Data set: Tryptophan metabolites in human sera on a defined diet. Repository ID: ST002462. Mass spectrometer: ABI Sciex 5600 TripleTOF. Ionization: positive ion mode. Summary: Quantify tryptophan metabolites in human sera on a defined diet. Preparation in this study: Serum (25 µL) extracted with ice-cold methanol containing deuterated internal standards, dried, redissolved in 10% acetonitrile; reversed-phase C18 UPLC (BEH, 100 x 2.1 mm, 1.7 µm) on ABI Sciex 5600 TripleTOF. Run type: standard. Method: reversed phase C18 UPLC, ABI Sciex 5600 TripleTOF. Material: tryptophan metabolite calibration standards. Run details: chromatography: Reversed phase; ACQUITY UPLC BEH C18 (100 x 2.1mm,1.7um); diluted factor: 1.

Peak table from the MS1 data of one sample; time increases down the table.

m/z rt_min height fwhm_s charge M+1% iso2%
181.142 9.85 7.2e1 28 - - -
215.996 9.85 6.9e1 16 - - -
192.969 9.85 5.2e1 23 - - -
242.919 9.93 1.2e2 16 - - -
151.938 9.93 9.3e1 23 - - -
158.019 9.93 9.1e1 41 - - -
175.057 9.93 7.8e1 9 - - -
253.937 9.93 6.3e1 11 - - -
133.114 9.93 5.3e1 11 - - -
147.059 9.93 5.1e1 11 - - -
193.939 9.97 7.9e1 74 - - -
275.923 10.01 2.0e2 46 - - -
303.920 10.01 1.6e2 16 - - -
241.915 10.01 1.5e2 16 - - -
237.139 10.01 1.4e2 39 - - -
187.980 10.01 1.4e2 25 - - -
127.973 10.01 1.4e2 16 - - -
183.123 10.01 1.4e2 21 - - -
185.006 10.01 1.2e2 34 - - -
152.085 10.01 1.1e2 9 - - -
212.907 10.01 1.1e2 23 - - -
225.135 10.01 9.3e1 14 - - -
214.921 10.01 9.1e1 18 - - -
244.914 10.01 8.9e1 21 - - -
133.041 10.01 8.4e1 39 - - -
176.992 10.01 7.9e1 25 - - -
134.083 10.01 6.7e1 51 - - -
132.115 10.01 6.3e1 32 - - -
201.989 10.01 5.5e1 11 - - -
61.012 10.04 1.3e2 37 - - -
115.101 10.04 1.2e2 23 - - -
105.963 10.04 1.0e2 37 - - -
177.073 10.04 6.3e1 23 - - -
215.114 10.04 5.8e1 23 - - -
195.161 10.04 4.4e1 14 - - -
191.128 10.08 2.4e2 12 - - -
119.967 10.08 2.3e2 9 - - -
110.970 10.08 2.2e2 34 - - -
261.163 10.08 2.1e2 12 - - -
87.949 10.08 2.1e2 28 - - -
